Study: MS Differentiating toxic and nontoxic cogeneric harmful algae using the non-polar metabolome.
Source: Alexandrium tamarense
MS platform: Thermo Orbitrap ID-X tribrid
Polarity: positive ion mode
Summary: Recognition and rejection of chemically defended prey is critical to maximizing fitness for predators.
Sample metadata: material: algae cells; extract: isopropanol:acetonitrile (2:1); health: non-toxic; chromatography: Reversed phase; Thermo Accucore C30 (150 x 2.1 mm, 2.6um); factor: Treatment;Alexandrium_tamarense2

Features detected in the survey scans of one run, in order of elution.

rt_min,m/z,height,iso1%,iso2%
0.73,151.035,4.8e6,6,59
0.73,170.066,4.1e6,6,15
0.73,223.989,2.6e6,6,28
0.73,252.144,2.3e6,10,-
0.73,242.000,2.0e6,25,26
0.73,274.018,1.3e6,19,49
0.73,254.987,1.3e6,29,57
0.73,284.047,1.2e6,27,31
0.73,265.016,1.2e6,25,-
0.73,231.971,1.0e6,-,-
0.73,152.036,7.4e5,-,-
0.74,245.113,3.3e6,14,-
0.74,227.139,1.3e6,15,-
0.74,166.086,1.2e6,-,-
0.74,179.074,1.2e6,-,-
0.74,202.180,1.1e6,-,-
0.74,190.056,8.1e5,-,-
0.75,213.091,2.7e6,5,-
0.75,174.149,1.1e6,-,-
0.75,194.118,1.1e6,10,-
0.75,525.288,1.0e6,19,-
0.75,569.314,7.8e5,-,-
0.75,511.327,7.4e5,47,-
0.75,1004.621,7.2e5,47,-
0.76,285.145,5.1e6,15,-
0.76,349.183,3.7e6,17,-
0.76,393.210,3.2e6,15,-
0.76,171.044,2.7e6,13,20
0.76,184.032,2.1e6,13,-
0.76,437.236,1.6e6,19,-
0.76,481.262,1.1e6,-,-
0.76,285.025,1.1e6,21,-
0.76,308.041,9.7e5,26,-
0.76,872.542,9.0e5,47,-
0.76,916.569,8.5e5,47,-
0.76,298.012,8.1e5,-,-
0.76,166.065,7.1e5,-,-
0.77,371.228,4.6e6,17,-
0.77,311.108,4.5e6,-,-
0.77,652.411,4.4e6,26,-
0.77,341.037,3.3e6,25,50
0.77,260.113,3.1e6,17,-
0.77,696.438,2.8e6,38,-
0.77,740.464,2.0e6,48,9
0.77,305.157,2.0e6,17,-
0.77,784.490,1.3e6,41,-
0.77,245.067,1.2e6,-,-
0.77,331.008,1.1e6,-,-
0.77,267.014,1.0e6,25,27
0.77,828.516,9.5e5,40,-
0.77,467.301,8.8e5,-,-
0.77,261.131,7.8e5,-,-
0.77,960.595,7.7e5,58,-
0.78,300.202,3.3e6,-,-
0.78,321.137,2.1e6,-,-
0.78,329.134,1.9e6,20,-
0.78,239.149,1.8e6,-,-
0.78,372.259,1.6e6,-,-
0.78,352.066,1.5e6,-,-
0.78,365.157,1.4e6,-,-
0.78,409.183,1.3e6,-,-
0.78,415.254,1.2e6,19,-
0.78,416.285,1.1e6,-,-
0.78,465.046,7.1e5,-,-
0.79,453.845,1.9e6,-,-
0.79,332.129,1.1e6,-,-
0.79,696.538,8.3e5,-,-
0.79,724.570,7.6e5,-,-
0.79,169.111,7.2e5,-,-
0.80,304.175,4.3e6,17,-
0.80,287.149,1.9e6,-,-
0.80,308.186,1.8e6,-,-
0.80,273.133,1.4e6,-,-
0.80,222.149,1.4e6,-,-
0.80,905.680,8.7e5,49,-
0.81,348.202,3.7e6,19,-
0.81,260.149,3.3e6,-,-
0.81,216.123,2.3e6,-,-
0.81,362.181,1.8e6,-,-
0.81,350.217,1.6e6,-,-
0.81,243.123,1.6e6,-,-
0.81,195.102,1.3e6,-,-
0.81,331.175,1.1e6,-,-
0.81,348.165,1.1e6,-,-
0.81,292.175,1.1e6,-,-
0.81,432.240,9.3e5,-,-
0.81,199.096,8.9e5,-,-
0.81,271.118,7.6e5,-,-
0.81,278.160,7.5e5,-,-
0.82,269.138,5.1e6,15,-
0.82,288.181,4.7e6,18,-
0.82,299.149,4.1e6,16,-
0.82,314.196,3.5e6,-,-
0.82,244.154,3.2e6,-,-
0.82,314.160,3.1e6,19,-
0.82,213.112,3.1e6,-,-
0.82,191.107,3.0e6,-,-
0.82,286.165,2.8e6,-,-
0.82,209.117,2.7e6,-,-
0.82,230.139,2.7e6,-,-
0.82,315.144,1.8e6,-,-
0.82,297.133,1.8e6,-,-
0.82,237.112,1.7e6,-,-
0.82,318.155,1.4e6,-,-
0.82,258.134,1.4e6,-,-
0.82,250.144,1.3e6,-,-
0.82,177.091,1.1e6,-,-
0.82,386.181,1.1e6,-,-
0.82,361.204,1.0e6,-,-
0.82,276.144,9.1e5,-,-
0.82,219.102,9.1e5,-,-
0.82,292.191,8.8e5,-,-
0.82,359.170,8.4e5,-,-
0.82,233.117,8.2e5,-,-
0.82,279.123,8.2e5,-,-
0.82,217.122,8.1e5,-,-
0.83,300.181,5.2e6,18,-
0.83,257.138,4.6e6,-,-
0.83,336.202,4.1e6,-,-
0.83,271.154,3.7e6,-,-
0.83,272.186,2.5e6,-,-
0.83,344.170,2.4e6,-,-
0.83,418.207,2.2e6,-,-
0.83,420.223,2.2e6,-,-
0.83,251.128,2.2e6,-,-
0.83,265.144,1.9e6,-,-
0.83,225.112,1.8e6,-,-
0.83,329.159,1.8e6,-,-
0.83,430.207,1.7e6,-,-
0.83,328.175,1.6e6,-,-
0.83,288.144,1.6e6,-,-
0.83,341.159,1.6e6,-,-
0.83,406.207,1.5e6,-,-
0.83,285.133,1.5e6,-,-
0.83,300.144,1.4e6,-,-
0.83,267.123,1.3e6,-,-
0.83,320.170,1.2e6,-,-
0.83,167.107,1.2e6,-,-
0.83,384.202,1.2e6,-,-
0.83,330.155,1.1e6,-,-
0.83,337.165,1.1e6,-,-
0.83,504.244,1.1e6,-,-
0.83,263.128,9.9e5,-,-
0.83,373.186,9.1e5,-,-
0.83,486.233,8.4e5,-,-
0.83,317.160,8.3e5,-,-
0.83,245.138,7.5e5,-,-
0.83,203.107,7.4e5,-,-
0.84,205.122,5.0e6,14,-
0.84,283.154,4.8e6,-,-
0.84,223.133,4.6e6,-,-
0.84,315.180,4.3e6,24,33
0.84,302.160,4.2e6,17,-
0.84,402.212,4.2e6,19,-
0.84,239.128,4.1e6,-,-
0.84,334.186,4.1e6,16,-
0.84,313.165,3.5e6,16,18
0.84,388.197,3.4e6,21,-
0.84,328.212,3.3e6,-,-
0.84,432.223,3.1e6,31,-
0.84,281.138,2.8e6,-,-
0.84,357.191,2.8e6,-,-
0.84,374.181,2.7e6,-,-
0.84,444.223,2.7e6,-,-
0.84,462.233,2.6e6,-,-
0.84,169.086,2.3e6,-,-
0.84,522.364,2.2e6,25,-
0.84,355.175,2.2e6,-,-
0.84,221.117,1.9e6,-,-
0.84,464.249,1.8e6,-,-
0.84,311.149,1.7e6,-,-
0.84,518.260,1.6e6,-,-
0.84,400.197,1.5e6,-,-
0.84,404.191,1.4e6,-,-
0.84,387.201,1.4e6,-,-
0.84,448.218,1.3e6,-,-
0.84,175.112,1.1e6,-,-
0.84,399.201,1.1e6,-,-
0.84,460.218,1.1e6,-,-
0.84,360.165,1.1e6,-,-
0.84,530.260,1.1e6,-,-
0.84,506.260,1.1e6,-,-
0.84,336.217,1.0e6,-,-
0.84,442.207,9.9e5,-,-
0.84,181.086,9.4e5,-,-
0.84,321.170,9.0e5,-,-
0.84,427.233,9.0e5,-,-
0.84,327.144,8.7e5,-,-
0.84,382.244,8.7e5,-,-
0.84,364.197,8.5e5,-,-
0.84,345.191,8.2e5,-,-
0.84,367.175,8.2e5,-,-
0.84,157.086,7.9e5,-,-
0.84,373.205,7.9e5,-,-
0.84,381.191,7.8e5,-,-
0.84,261.149,7.8e5,-,-
0.84,275.164,7.6e5,-,-
0.84,161.096,7.4e5,-,-
0.85,258.170,5.0e6,-,-
0.85,392.228,4.2e6,19,-
